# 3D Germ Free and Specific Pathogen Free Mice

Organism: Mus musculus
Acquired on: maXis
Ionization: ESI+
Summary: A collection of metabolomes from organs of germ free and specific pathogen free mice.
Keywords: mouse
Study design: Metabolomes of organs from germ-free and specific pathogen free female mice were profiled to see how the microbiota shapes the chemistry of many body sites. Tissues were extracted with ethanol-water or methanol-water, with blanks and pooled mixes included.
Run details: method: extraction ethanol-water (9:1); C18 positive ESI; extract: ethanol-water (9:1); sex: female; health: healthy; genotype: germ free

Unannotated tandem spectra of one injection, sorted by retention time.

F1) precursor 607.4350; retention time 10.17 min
#m/z, abundance [%]
149.1062, 13
217.1230, 18
276.1620, 51
304.1553, 21
305.1586, 20
322.1647, 100
323.1675, 26
434.2888, 18
435.2907, 15
604.4362, 15

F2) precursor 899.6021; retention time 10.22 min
#m/z, abundance [%]
93.8874, 7
130.8572, 8
132.9070, 8
157.1248, 7
218.1804, 7
219.1764, 45
439.7913, 7
695.2861, 8
792.5782, 7
899.6010, 100

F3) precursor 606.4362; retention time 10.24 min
#m/z, abundance [%]
217.1227, 11
276.1597, 26
304.1560, 23
305.1566, 9
322.1660, 100
323.1706, 17
388.2928, 10
434.2895, 28
546.4144, 10
604.4109, 10

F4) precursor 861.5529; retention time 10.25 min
#m/z, abundance [%]
415.1734, 73
416.1826, 25
471.2388, 100
472.2406, 21
527.3058, 85
528.3057, 28
563.2298, 19
581.2397, 21
582.2446, 22
861.5554, 30

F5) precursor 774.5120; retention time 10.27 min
#m/z, abundance [%]
168.8540, 8
184.0784, 32
334.1683, 10
662.3937, 9
713.4828, 10
714.5005, 11
715.4937, 10
718.4774, 9
772.4963, 14
774.5119, 100

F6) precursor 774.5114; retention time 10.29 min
#m/z, abundance [%]
184.0796, 7
184.1027, 5
352.1739, 7
602.3626, 7
712.4666, 9
714.4886, 6
756.5553, 5
771.5366, 7
772.4951, 19
774.5115, 100

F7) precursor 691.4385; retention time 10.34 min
#m/z, abundance [%]
179.1060, 11
251.0906, 17
262.1387, 13
308.1516, 11
516.3353, 13
577.3484, 13
629.4534, 11
688.4715, 100
689.4775, 59
691.4387, 62

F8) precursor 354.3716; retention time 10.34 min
#m/z, abundance [%]
102.1017, 28
145.0344, 11
158.1591, 12
184.8873, 11
198.2255, 13
271.1449, 14
283.2036, 11
284.2933, 50
285.2983, 23
354.3696, 100

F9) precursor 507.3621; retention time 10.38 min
#m/z, abundance [%]
202.8616, 13
242.8456, 11
274.2700, 11
275.8623, 14
278.2213, 13
395.2499, 19
451.2913, 11
503.2621, 12
505.3470, 29
507.3645, 100

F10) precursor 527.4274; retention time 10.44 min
#m/z, abundance [%]
89.0124, 10
94.9243, 8
161.0346, 12
184.8932, 10
190.8994, 11
211.0719, 9
212.1128, 9
464.4429, 10
471.3311, 9
527.4261, 100

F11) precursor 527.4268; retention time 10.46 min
#m/z, abundance [%]
159.0081, 9
189.0902, 9
191.9849, 9
195.1042, 9
306.1828, 9
343.2302, 9
491.8421, 10
525.2885, 13
525.4244, 14
527.4256, 100

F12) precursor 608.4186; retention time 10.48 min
#m/z, abundance [%]
152.0671, 22
221.0485, 47
227.0922, 26
239.0527, 36
495.2896, 32
547.3905, 28
605.4041, 46
605.4617, 44
606.4117, 40
608.4216, 100

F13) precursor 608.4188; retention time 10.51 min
#m/z, abundance [%]
190.8265, 29
221.0487, 31
239.0550, 30
246.1435, 25
493.2749, 43
495.2818, 48
588.4430, 26
605.4031, 77
606.4012, 26
608.4141, 100

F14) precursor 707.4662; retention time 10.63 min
#m/z, abundance [%]
177.1242, 17
551.3173, 17
594.3753, 19
595.3339, 18
608.4230, 21
651.7680, 17
663.4388, 20
669.4335, 19
704.4780, 18
707.4711, 100

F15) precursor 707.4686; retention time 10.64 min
#m/z, abundance [%]
150.0685, 17
158.9650, 15
264.1340, 19
271.0501, 16
288.1088, 18
351.1553, 19
354.2838, 18
624.4786, 21
703.5122, 27
707.4688, 100

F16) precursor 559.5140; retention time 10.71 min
#m/z, abundance [%]
107.9741, 10
158.9649, 17
213.0076, 11
331.2052, 11
370.2373, 11
457.2808, 10
463.1785, 10
515.3202, 14
557.4702, 23
559.5125, 100

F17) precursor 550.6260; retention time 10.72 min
#m/z, abundance [%]
97.0779, 22
142.9421, 14
158.9699, 16
198.1247, 15
357.1478, 15
436.2613, 15
445.4056, 14
482.1848, 16
547.4034, 15
550.6216, 100

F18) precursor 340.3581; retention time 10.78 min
#m/z, abundance [%]
89.0857, 11
124.1183, 14
161.1385, 14
186.1938, 14
223.2037, 14
230.1255, 11
295.1847, 12
296.3128, 14
338.3539, 14
340.3582, 100

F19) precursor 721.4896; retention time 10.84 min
#m/z, abundance [%]
99.0882, 17
184.0809, 17
229.1373, 19
267.0876, 26
268.0936, 27
483.6505, 18
551.3641, 18
659.4608, 23
719.4731, 36
721.4861, 100

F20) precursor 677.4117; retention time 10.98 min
#m/z, abundance [%]
90.9832, 13
157.1294, 15
279.0595, 13
279.1326, 22
365.2275, 13
410.7652, 14
521.3879, 17
531.3123, 14
631.4187, 19
677.4072, 100

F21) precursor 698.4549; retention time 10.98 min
#m/z, abundance [%]
160.1915, 73
177.1283, 58
229.1590, 68
242.9651, 65
285.0956, 68
391.9536, 55
473.3033, 56
567.5726, 56
582.3772, 55
633.4262, 100

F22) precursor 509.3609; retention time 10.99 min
#m/z, abundance [%]
177.0677, 11
186.8945, 15
285.1117, 24
397.2377, 82
397.2870, 23
398.2387, 19
398.3080, 11
399.2408, 15
469.3248, 14
509.3615, 100

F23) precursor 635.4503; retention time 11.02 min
#m/z, abundance [%]
411.1997, 7
510.5536, 8
521.3074, 15
522.3086, 6
523.3234, 29
524.3827, 6
633.0305, 5
633.4347, 69
633.5295, 6
635.4514, 100

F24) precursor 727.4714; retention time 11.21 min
#m/z, abundance [%]
157.1210, 26
345.7234, 30
392.2177, 29
436.7936, 27
493.0098, 27
685.4339, 100
686.4207, 36
686.4553, 48
725.4874, 32
725.5677, 30

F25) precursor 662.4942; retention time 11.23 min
#m/z, abundance [%]
158.9729, 11
223.0901, 11
329.0511, 12
388.1476, 9
420.3138, 14
438.2435, 13
478.3613, 14
550.3657, 23
601.4409, 13
662.4935, 100

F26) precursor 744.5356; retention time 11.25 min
#m/z, abundance [%]
128.1607, 10
145.0946, 10
235.1478, 10
253.0211, 10
254.8393, 10
261.1611, 13
265.1823, 10
308.1510, 17
743.0102, 10
744.5381, 100

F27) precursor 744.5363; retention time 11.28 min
#m/z, abundance [%]
87.0543, 25
200.1253, 26
287.1807, 13
296.1924, 15
309.1498, 17
426.9833, 14
629.4824, 14
632.4099, 25
716.4418, 15
744.5355, 100

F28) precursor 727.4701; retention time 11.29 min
#m/z, abundance [%]
145.0875, 42
200.1253, 39
206.1512, 40
216.9242, 42
294.1342, 69
313.1435, 42
400.8846, 45
533.3263, 40
685.4402, 73
686.4371, 100

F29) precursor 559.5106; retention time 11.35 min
#m/z, abundance [%]
158.9695, 21
165.1664, 20
217.0880, 20
242.9936, 21
357.1357, 20
515.3131, 19
516.3139, 20
536.3544, 21
557.4932, 20
559.5126, 100

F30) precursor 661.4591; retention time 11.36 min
#m/z, abundance [%]
220.9889, 13
227.9456, 15
282.8851, 15
295.1891, 13
449.1744, 15
477.3148, 42
497.2585, 13
549.3382, 22
550.3646, 19
661.4564, 100

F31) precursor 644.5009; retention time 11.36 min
#m/z, abundance [%]
195.0674, 31
211.0676, 26
213.0778, 100
214.0744, 34
231.0894, 29
391.2811, 29
423.1855, 22
535.3177, 88
536.3217, 24
589.4402, 23

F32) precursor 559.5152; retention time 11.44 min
#m/z, abundance [%]
140.0747, 20
158.9652, 21
184.8876, 25
216.9689, 20
259.1282, 21
336.8040, 22
489.2610, 21
555.4449, 26
557.3689, 21
559.5148, 100

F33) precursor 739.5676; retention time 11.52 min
#m/z, abundance [%]
244.1367, 38
308.1549, 100
309.1532, 55
438.2831, 55
550.4070, 63
575.4216, 60
576.4236, 40
736.4720, 70
736.5357, 40
739.5581, 84

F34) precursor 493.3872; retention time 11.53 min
#m/z, abundance [%]
191.0498, 12
199.1147, 12
244.8427, 12
247.0623, 10
269.1428, 24
310.8268, 10
381.2639, 64
382.2641, 24
491.3041, 20
493.3853, 100

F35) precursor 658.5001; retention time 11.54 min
#m/z, abundance [%]
179.0750, 22
225.0780, 24
226.0861, 22
432.2335, 25
544.3612, 27
546.3785, 27
547.3730, 26
588.5327, 38
656.4854, 100
658.4999, 86

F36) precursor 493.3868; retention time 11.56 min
#m/z, abundance [%]
137.0709, 6
223.1295, 5
245.0638, 5
269.1380, 27
270.1440, 7
371.1555, 7
381.2605, 49
382.2611, 21
383.2663, 7
493.3875, 100

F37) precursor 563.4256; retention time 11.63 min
#m/z, abundance [%]
264.2701, 92
282.2780, 23
310.3049, 29
451.3026, 17
471.8870, 16
515.3297, 16
560.5573, 19
561.3213, 29
561.3885, 21
563.4216, 100

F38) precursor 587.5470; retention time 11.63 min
#m/z, abundance [%]
80.9593, 16
203.0656, 13
203.1267, 13
205.0504, 12
216.9285, 15
336.8329, 12
415.2466, 12
431.1616, 16
585.5121, 21
587.5442, 100

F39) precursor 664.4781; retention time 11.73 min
#m/z, abundance [%]
131.0431, 48
158.9699, 40
225.0712, 47
226.9539, 67
266.9746, 33
551.3537, 37
574.3557, 40
661.4639, 80
662.4559, 46
664.4777, 100

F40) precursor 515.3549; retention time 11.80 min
#m/z, abundance [%]
140.0680, 13
197.1168, 13
263.2666, 15
269.8677, 13
273.1661, 14
329.1730, 13
336.7999, 13
469.3142, 15
513.4206, 15
515.3553, 100

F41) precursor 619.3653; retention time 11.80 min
#m/z, abundance [%]
206.9083, 13
243.9506, 12
254.1262, 12
282.3248, 13
372.1615, 12
430.9897, 13
616.5935, 19
617.3943, 15
617.4816, 18
619.3676, 100

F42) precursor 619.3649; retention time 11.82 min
#m/z, abundance [%]
97.0726, 15
281.1483, 14
355.2516, 15
395.2657, 15
425.2896, 15
429.1847, 16
616.5864, 15
617.3900, 21
617.4553, 14
619.3600, 100

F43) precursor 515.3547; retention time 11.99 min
#m/z, abundance [%]
85.1087, 15
88.0846, 14
146.9439, 16
256.2669, 14
283.2617, 13
291.2352, 18
382.3529, 13
512.3381, 15
513.4108, 17
515.3573, 100

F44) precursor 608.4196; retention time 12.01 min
#m/z, abundance [%]
87.0530, 11
162.0557, 8
273.1881, 10
274.1661, 9
320.2153, 9
335.2202, 10
342.1930, 9
605.4007, 9
606.4189, 8
608.4208, 100

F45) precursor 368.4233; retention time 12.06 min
#m/z, abundance [%]
90.9841, 9
93.0758, 8
118.0785, 9
137.1233, 8
176.0672, 8
189.1681, 10
324.3239, 36
325.3355, 16
349.3238, 17
368.4222, 100

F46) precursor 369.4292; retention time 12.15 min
#m/z, abundance [%]
82.9663, 16
90.9886, 16
109.1075, 15
209.0816, 14
242.9460, 13
307.7086, 13
324.3273, 54
325.3318, 28
367.3331, 17
369.4279, 100

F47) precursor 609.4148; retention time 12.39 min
#m/z, abundance [%]
87.0546, 13
99.0864, 15
233.9440, 14
245.0018, 14
270.9831, 18
310.3105, 13
365.1969, 13
436.2810, 15
522.7418, 15
609.4159, 100

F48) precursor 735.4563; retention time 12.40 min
#m/z, abundance [%]
148.0455, 21
226.9497, 28
244.1655, 24
270.9798, 19
310.1688, 19
427.1779, 21
510.3585, 22
733.5863, 20
733.6903, 20
735.4541, 100

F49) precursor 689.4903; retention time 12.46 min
#m/z, abundance [%]
104.0329, 14
178.9783, 16
320.2278, 14
465.2534, 18
577.3734, 18
686.4456, 21
686.6457, 13
687.4794, 25
687.5946, 13
689.4906, 100

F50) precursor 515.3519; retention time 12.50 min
#m/z, abundance [%]
101.0662, 15
196.9821, 12
256.2592, 17
283.2646, 19
305.0974, 12
347.1364, 18
409.3092, 12
469.3105, 31
512.5040, 18
515.3505, 100

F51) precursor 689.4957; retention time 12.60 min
#m/z, abundance [%]
216.9247, 21
226.9529, 35
241.0706, 38
297.1402, 24
389.2736, 20
577.3683, 65
579.3920, 26
580.3960, 25
686.4426, 26
689.4981, 100

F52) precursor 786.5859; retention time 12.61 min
#m/z, abundance [%]
117.0988, 15
157.1242, 16
170.0909, 15
171.1008, 17
331.0697, 18
560.4667, 15
561.9783, 16
627.4508, 18
784.5607, 25
786.5887, 100

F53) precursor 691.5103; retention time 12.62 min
#m/z, abundance [%]
87.0563, 5
107.9747, 5
131.0688, 6
135.0052, 5
226.9509, 6
272.9724, 7
577.3738, 5
579.3865, 19
689.4980, 32
691.5117, 100

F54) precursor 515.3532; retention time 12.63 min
#m/z, abundance [%]
89.0688, 19
123.0487, 13
181.9592, 12
200.9729, 14
245.8951, 13
256.2661, 19
365.7890, 14
453.7820, 13
469.3114, 21
515.3495, 100

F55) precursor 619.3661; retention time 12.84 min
#m/z, abundance [%]
87.0542, 23
216.9241, 22
242.2887, 16
263.1111, 15
282.3183, 17
289.1459, 15
351.0775, 15
617.4148, 15
617.4532, 17
619.3616, 100

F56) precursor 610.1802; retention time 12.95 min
#m/z, abundance [%]
147.0706, 19
221.0864, 36
239.0958, 35
281.0518, 21
285.0098, 35
299.0617, 52
344.9753, 21
355.0691, 100
356.0714, 40
357.0641, 40

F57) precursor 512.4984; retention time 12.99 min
#m/z, abundance [%]
175.1200, 16
216.9218, 20
216.9428, 14
216.9721, 15
219.1089, 15
242.9330, 15
287.1683, 15
373.2202, 14
387.2357, 14
512.4999, 100

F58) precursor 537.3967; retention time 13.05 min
#m/z, abundance [%]
90.9964, 1
118.9799, 1
282.2808, 3
289.3130, 2
292.3504, 1
336.8092, 1
356.3619, 1
363.7982, 3
535.3616, 1
537.3953, 100

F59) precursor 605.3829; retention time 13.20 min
#m/z, abundance [%]
90.9793, 11
200.9530, 10
226.9536, 12
268.9580, 12
284.8167, 11
286.9038, 10
536.9717, 11
537.3953, 100
538.3961, 49
540.4146, 10
